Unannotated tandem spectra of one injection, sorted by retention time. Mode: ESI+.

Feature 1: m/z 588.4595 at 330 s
[(123.013,2) (238.091,1) (253.085,1) (278.171,1) (348.132,1) (348.241,14) (349.245,3) (363.155,1) (366.257,2) (389.267,1) (588.459,100)]

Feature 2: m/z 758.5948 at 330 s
[(94.029,1) (121.032,1) (144.073,1) (184.049,15) (185.052,2) (194.978,2) (198.950,1) (218.121,1) (236.130,19) (237.134,3) (311.139,1) (363.168,2) (419.215,1) (456.365,8) (457.364,5) (472.359,2) (473.363,1) (474.374,51) (475.375,15) (476.390,3) (502.351,4) (520.360,20) (521.364,6) (522.369,2) (604.539,1) (756.589,2) (758.596,100)]

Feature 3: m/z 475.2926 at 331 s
[(147.089,6) (162.951,4) (197.057,5) (237.092,4) (251.029,100) (252.029,6) (307.096,98) (308.100,20) (348.131,6) (363.162,48) (364.165,10) (417.251,4) (473.340,14)]

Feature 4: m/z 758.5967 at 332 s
[(86.058,1) (124.970,1) (144.071,3) (146.956,1) (162.088,2) (184.049,16) (185.054,2) (197.060,1) (236.131,27) (237.134,6) (456.366,5) (457.366,1) (472.357,3) (474.374,48) (475.379,16) (476.385,3) (502.346,9) (503.354,4) (504.375,1) (520.360,26) (521.364,10) (522.368,2) (603.536,1) (604.536,1) (620.484,1) (756.578,2) (758.598,100)]

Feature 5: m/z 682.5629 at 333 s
[(144.072,3) (162.085,4) (236.130,23) (237.139,2) (440.326,4) (442.345,6) (446.344,4) (458.342,21) (459.340,7) (460.359,28) (461.363,13) (472.358,7) (473.367,3) (495.260,3) (521.462,2) (551.321,3) (607.391,3) (608.392,2) (663.453,3) (664.455,2) (682.563,100)]

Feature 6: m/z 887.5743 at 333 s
[(477.224,1) (485.229,1) (503.241,2) (504.243,1) (515.243,2) (516.241,1) (531.236,13) (532.242,4) (536.240,1) (548.240,4) (549.246,10) (550.251,3) (551.260,1) (558.227,1) (559.232,8) (560.235,4) (575.266,1) (590.246,2) (591.260,100) (592.262,39) (593.265,8) (594.274,2) (607.264,1) (608.263,15) (609.270,48) (610.274,21) (611.275,4) (869.563,7) (870.567,6) (887.573,16)]

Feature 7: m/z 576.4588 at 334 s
[(100.039,1) (102.093,2) (181.058,1) (235.113,1) (271.097,1) (295.143,1) (307.133,1) (309.154,1) (320.204,1) (334.224,11) (335.226,3) (363.169,2) (419.226,1) (475.251,1) (519.433,1) (573.276,1) (573.436,1) (574.447,2) (576.459,100)]

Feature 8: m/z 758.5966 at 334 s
[(144.072,2) (162.091,1) (184.050,17) (194.979,1) (236.130,24) (237.134,3) (281.079,1) (293.159,1) (363.165,2) (365.141,1) (369.171,1) (393.252,1) (419.246,1) (456.362,8) (458.358,1) (474.375,42) (475.375,9) (476.382,3) (502.350,7) (503.352,3) (520.358,18) (521.361,5) (522.375,2) (598.485,1) (755.544,2) (755.616,1) (756.579,2) (758.596,100)]

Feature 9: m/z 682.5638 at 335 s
[(113.098,3) (121.070,2) (144.073,2) (148.993,2) (207.103,3) (236.131,25) (237.130,3) (295.173,2) (323.133,2) (369.181,3) (440.333,4) (442.346,4) (458.342,21) (459.343,4) (460.307,2) (460.359,47) (461.358,12) (472.352,5) (473.369,2) (496.256,2) (569.320,3) (607.384,3) (682.565,100)]

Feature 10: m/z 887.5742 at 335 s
[(503.239,2) (504.246,2) (515.239,2) (516.248,1) (521.250,1) (531.237,14) (532.240,5) (533.244,1) (536.236,2) (548.240,5) (549.245,9) (550.251,3) (551.251,1) (559.233,10) (560.233,5) (590.252,3) (591.259,100) (592.263,39) (593.266,9) (594.271,2) (608.260,14) (609.270,47) (610.275,17) (611.276,3) (869.561,7) (870.565,6) (871.559,1) (887.575,14)]

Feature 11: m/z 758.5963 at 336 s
[(123.052,2) (137.029,2) (144.069,2) (162.082,3) (162.952,2) (178.102,2) (184.049,18) (186.054,2) (198.953,2) (236.132,19) (237.131,4) (285.230,1) (307.092,1) (311.125,2) (313.263,2) (363.161,2) (456.363,7) (457.362,3) (472.358,2) (474.373,45) (475.378,14) (476.375,2) (502.348,8) (503.344,2) (520.362,16) (521.364,10) (523.371,2) (572.458,1) (756.595,2) (758.597,100)]

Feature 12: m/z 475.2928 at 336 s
[(137.027,8) (251.029,99) (252.032,24) (269.041,6) (307.096,100) (308.102,39) (363.163,84) (364.166,25) (473.342,9)]

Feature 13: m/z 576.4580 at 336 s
[(109.033,2) (334.225,6) (335.227,3) (352.232,2) (363.165,3) (519.427,2) (576.459,100)]

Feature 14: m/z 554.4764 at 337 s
[(75.999,9) (97.067,20) (109.067,8) (111.085,12) (121.068,15) (123.012,7) (135.087,12) (137.026,6) (137.105,11) (163.121,14) (219.189,20) (237.202,29) (266.239,5) (267.098,6) (293.122,6) (307.096,21) (312.239,100) (313.240,13) (330.249,9) (363.161,15) (419.224,8) (551.351,7) (551.626,9)]

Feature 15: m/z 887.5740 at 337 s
[(503.239,2) (515.244,3) (531.237,12) (532.239,5) (533.244,1) (536.239,1) (548.239,3) (549.247,10) (550.251,3) (558.226,1) (559.232,13) (560.235,4) (575.264,1) (590.252,3) (591.259,100) (592.263,38) (593.266,8) (594.269,1) (608.263,15) (609.270,49) (610.274,17) (611.276,4) (869.563,8) (870.567,5) (871.570,2) (887.573,17)]

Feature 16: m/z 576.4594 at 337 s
[(97.986,1) (102.094,1) (334.224,12) (335.226,3) (352.233,1) (363.161,1) (519.438,1) (520.432,1) (576.458,100)]

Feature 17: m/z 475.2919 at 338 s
[(135.091,5) (147.089,5) (174.988,4) (189.068,4) (251.029,80) (252.033,12) (267.102,5) (269.047,4) (307.095,100) (308.101,34) (363.163,57) (364.164,15) (419.232,5) (473.332,10)]

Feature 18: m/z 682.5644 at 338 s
[(111.048,3) (144.072,4) (207.105,3) (223.073,3) (236.131,26) (292.141,2) (323.134,3) (439.186,2) (440.331,14) (442.346,3) (446.343,4) (458.344,24) (459.349,5) (460.358,43) (461.365,12) (472.361,4) (551.320,4) (598.436,3) (607.395,3) (682.564,100)]

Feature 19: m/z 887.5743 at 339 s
[(503.240,2) (515.241,2) (531.236,12) (532.240,5) (536.239,1) (548.241,4) (549.246,11) (550.251,3) (559.232,10) (560.235,4) (575.266,1) (590.253,3) (591.259,100) (592.262,38) (593.265,8) (594.265,1) (608.263,16) (609.269,47) (610.274,18) (611.276,3) (869.563,8) (870.565,6) (871.572,1) (887.574,17)]

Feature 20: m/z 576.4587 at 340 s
[(100.041,1) (181.066,1) (245.211,2) (263.227,1) (307.140,1) (334.225,10) (335.230,3) (338.257,1) (352.237,1) (522.611,1) (574.308,1) (576.459,100)]

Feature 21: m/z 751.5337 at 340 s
[(86.058,3) (88.078,1) (91.005,1) (133.074,2) (135.087,2) (146.954,14) (147.958,2) (164.970,1) (184.050,30) (185.053,2) (197.054,2) (235.190,1) (237.201,2) (311.246,3) (312.249,2) (313.257,2) (329.143,1) (387.186,1) (415.191,1) (495.290,18) (496.289,7) (497.301,13) (498.306,3) (521.457,2) (545.451,6) (546.460,1) (567.435,14) (568.443,3) (569.440,1) (571.459,1) (572.464,2) (691.435,5) (696.473,2) (749.443,1) (751.536,100)]

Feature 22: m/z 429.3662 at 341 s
[(135.051,4) (136.056,3) (137.030,2) (137.066,7) (139.046,2) (145.074,2) (149.069,16) (150.070,2) (151.046,2) (159.090,4) (163.086,18) (164.056,5) (165.065,100) (166.069,7) (173.071,2) (173.109,3) (175.087,6) (176.056,3) (177.066,16) (177.101,4) (178.068,3) (179.082,3) (187.088,4) (189.107,2) (191.084,15) (201.105,3) (203.088,2) (204.092,3) (205.101,17) (206.104,2) (219.119,6) (233.135,4) (261.169,2) (275.188,2) (289.202,2) (429.364,4)]

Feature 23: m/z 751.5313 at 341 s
[(86.056,9) (95.053,5) (121.030,5) (124.967,5) (137.029,5) (146.954,66) (147.958,6) (184.049,100) (185.057,7) (219.194,5) (251.143,5) (311.246,5) (437.197,5) (439.211,9) (495.256,5) (495.294,5) (496.265,5) (497.306,12) (545.459,21) (546.453,12) (547.460,7) (549.484,7) (567.434,47) (568.435,7) (569.440,5) (571.471,5) (691.431,31) (692.432,15) (749.404,9) (749.555,6) (751.532,58)]

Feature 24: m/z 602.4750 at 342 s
[(124.059,5) (137.029,6) (169.022,3) (237.085,4) (329.142,3) (360.243,8) (541.332,4) (547.263,4) (602.475,100)]

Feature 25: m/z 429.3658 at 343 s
[(79.013,8) (93.035,6) (107.051,5) (123.050,6) (136.058,5) (149.066,10) (150.068,5) (163.085,22) (164.054,8) (165.065,100) (167.068,7) (175.090,11) (177.066,16) (177.103,8) (191.084,16) (195.079,6) (205.098,15) (219.112,8) (233.134,7) (247.151,8) (429.361,12)]

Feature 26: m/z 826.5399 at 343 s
[(87.064,7) (146.952,42) (166.074,13) (184.049,55) (221.102,5) (363.173,6) (575.178,7) (601.378,7) (621.490,8) (643.469,100) (644.472,35) (645.470,6) (767.463,58) (768.468,26) (826.537,28)]

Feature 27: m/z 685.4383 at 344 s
[(109.067,6) (123.013,7) (195.087,6) (211.075,6) (236.133,17) (309.154,8) (311.287,6) (381.175,8) (440.329,10) (443.346,5) (458.340,18) (459.340,8) (460.362,35) (461.356,14) (462.370,6) (521.458,5) (547.464,7) (569.323,8) (682.563,75) (683.430,6) (683.566,34) (685.435,100)]

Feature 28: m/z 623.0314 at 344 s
[(121.030,7) (181.098,6) (182.950,5) (204.950,8) (232.908,5) (254.912,5) (289.928,7) (291.926,10) (309.937,5) (310.918,6) (311.135,5) (323.139,6) (333.937,11) (351.948,9) (353.945,6) (379.179,12) (393.951,11) (395.947,6) (413.969,13) (416.973,6) (425.200,5) (455.981,8) (475.989,30) (477.983,41) (478.991,5) (495.997,6) (540.003,100) (541.004,18) (558.015,49) (621.264,6) (621.414,35) (623.034,97)]

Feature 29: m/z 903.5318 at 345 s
[(184.052,2) (211.068,2) (311.243,4) (475.204,3) (531.244,2) (537.238,1) (559.231,2) (575.267,4) (591.256,7) (592.277,3) (593.278,12) (594.276,4) (608.262,2) (609.272,7) (611.279,2) (626.276,2) (627.280,4) (628.281,3) (631.257,1) (649.309,2) (843.521,8) (844.508,4) (872.506,2) (883.536,2) (901.546,2) (903.534,100)]

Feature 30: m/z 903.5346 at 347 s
[(83.047,2) (311.242,6) (487.247,2) (575.257,4) (589.308,2) (591.265,2) (593.274,5) (594.275,3) (595.262,2) (625.263,2) (627.277,2) (667.329,3) (843.500,6) (844.514,4) (845.520,3) (883.544,2) (901.561,4) (903.534,100)]

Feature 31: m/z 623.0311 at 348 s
[(123.010,6) (125.967,4) (264.910,5) (269.923,3) (287.936,5) (289.926,7) (290.915,4) (295.139,4) (311.932,6) (324.135,3) (331.937,12) (333.936,3) (351.951,13) (353.946,4) (373.949,4) (379.181,7) (393.963,21) (394.953,4) (395.957,5) (413.970,13) (414.950,5) (415.966,8) (455.982,16) (457.982,5) (475.992,25) (477.984,25) (478.977,6) (540.003,100) (541.005,20) (558.015,32) (559.013,5) (620.394,4) (621.412,22) (623.030,69)]

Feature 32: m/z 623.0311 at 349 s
[(123.011,7) (125.959,5) (193.064,7) (195.077,7) (255.105,5) (267.929,7) (270.959,5) (279.100,5) (287.934,7) (288.918,5) (289.936,11) (316.930,5) (323.136,6) (329.943,6) (331.942,14) (379.182,23) (393.965,23) (413.971,16) (414.958,5) (415.975,10) (455.980,23) (457.976,9) (475.987,30) (476.976,7) (477.979,45) (478.967,6) (495.992,5) (540.004,100) (541.000,13) (545.399,9) (558.014,41) (620.427,4) (621.414,30) (623.029,100)]

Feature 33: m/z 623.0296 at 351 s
[(95.049,5) (119.054,4) (125.956,4) (167.979,5) (269.925,5) (287.932,10) (289.926,8) (290.910,5) (291.918,8) (329.952,13) (331.950,5) (336.947,5) (349.958,5) (353.947,9) (363.212,6) (373.955,7) (379.178,13) (380.184,6) (393.960,32) (395.957,6) (413.965,20) (414.952,5) (415.960,11) (455.988,11) (457.974,5) (475.990,17) (476.994,5) (477.980,26) (478.980,5) (540.000,74) (541.009,5) (558.015,38) (573.226,6) (619.452,5) (621.415,43) (623.030,100)]

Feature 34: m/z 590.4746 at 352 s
[(123.013,1) (310.294,2) (348.243,11) (349.242,1) (350.242,1) (363.164,1) (533.251,1) (533.453,2) (587.546,1) (588.501,1) (590.475,100)]

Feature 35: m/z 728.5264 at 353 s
[(86.058,1) (124.967,3) (162.949,1) (181.058,1) (184.049,100) (185.052,9) (186.051,2) (235.110,1) (279.107,1) (408.196,1) (494.325,1) (685.435,22) (686.443,11) (687.444,2) (728.534,3)]

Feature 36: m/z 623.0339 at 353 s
[(151.046,4) (195.077,5) (204.955,7) (222.966,4) (247.911,5) (254.905,6) (287.927,6) (290.915,7) (291.922,5) (329.947,7) (331.943,10) (350.932,4) (351.954,6) (353.949,5) (373.956,10) (379.178,9) (393.959,16) (395.961,10) (413.969,16) (415.970,11) (455.984,9) (457.985,6) (475.990,17) (476.992,8) (477.982,41) (478.986,5) (494.007,5) (495.992,4) (540.002,95) (541.011,10) (545.417,5) (558.017,31) (559.019,4) (620.429,6) (621.413,19) (623.036,100)]

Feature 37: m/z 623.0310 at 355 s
[(123.009,10) (248.966,4) (269.930,7) (289.929,6) (291.927,5) (311.933,4) (331.943,6) (336.935,7) (351.948,13) (352.939,5) (353.945,6) (371.950,4) (379.174,13) (393.963,20) (395.956,6) (411.971,4) (413.969,8) (414.971,4) (415.963,15) (455.984,21) (457.979,9) (475.989,20) (477.983,34) (478.962,5) (479.004,4) (495.998,4) (540.002,92) (541.015,11) (558.012,24) (559.023,7) (621.297,4) (621.414,26) (623.033,100)]

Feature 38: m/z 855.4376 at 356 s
[(184.049,13) (253.126,3) (305.202,4) (326.209,3) (345.190,6) (399.240,11) (400.236,4) (625.270,3) (629.416,100) (630.424,44) (631.423,18) (632.415,2) (671.442,2) (852.401,2) (852.566,2) (853.413,4) (853.465,7) (853.601,3) (855.434,6)]

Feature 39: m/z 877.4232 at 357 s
[(184.049,4) (217.081,7) (329.018,5) (575.197,24) (576.193,6) (599.263,7) (629.236,18) (630.247,5) (877.420,100)]

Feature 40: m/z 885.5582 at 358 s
[(253.085,2) (507.272,2) (515.240,2) (532.240,2) (533.251,44) (534.254,16) (535.259,4) (548.242,2) (549.253,2) (561.254,2) (591.260,20) (592.268,52) (593.275,100) (594.277,39) (595.277,8) (596.284,2) (607.260,6) (608.251,4) (609.274,12) (610.276,2) (779.537,3) (807.533,2) (867.545,36) (868.552,30) (869.552,8) (870.565,2) (881.509,2) (882.443,2) (885.555,50)]

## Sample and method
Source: Pseudo-nitzschia multistriata
Mass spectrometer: impact HD
Preparation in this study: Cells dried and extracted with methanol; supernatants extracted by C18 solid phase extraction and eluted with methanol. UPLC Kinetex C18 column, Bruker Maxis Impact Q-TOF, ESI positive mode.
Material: cells (endometabolome)
Data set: Pseudo-nitzschia multistriata
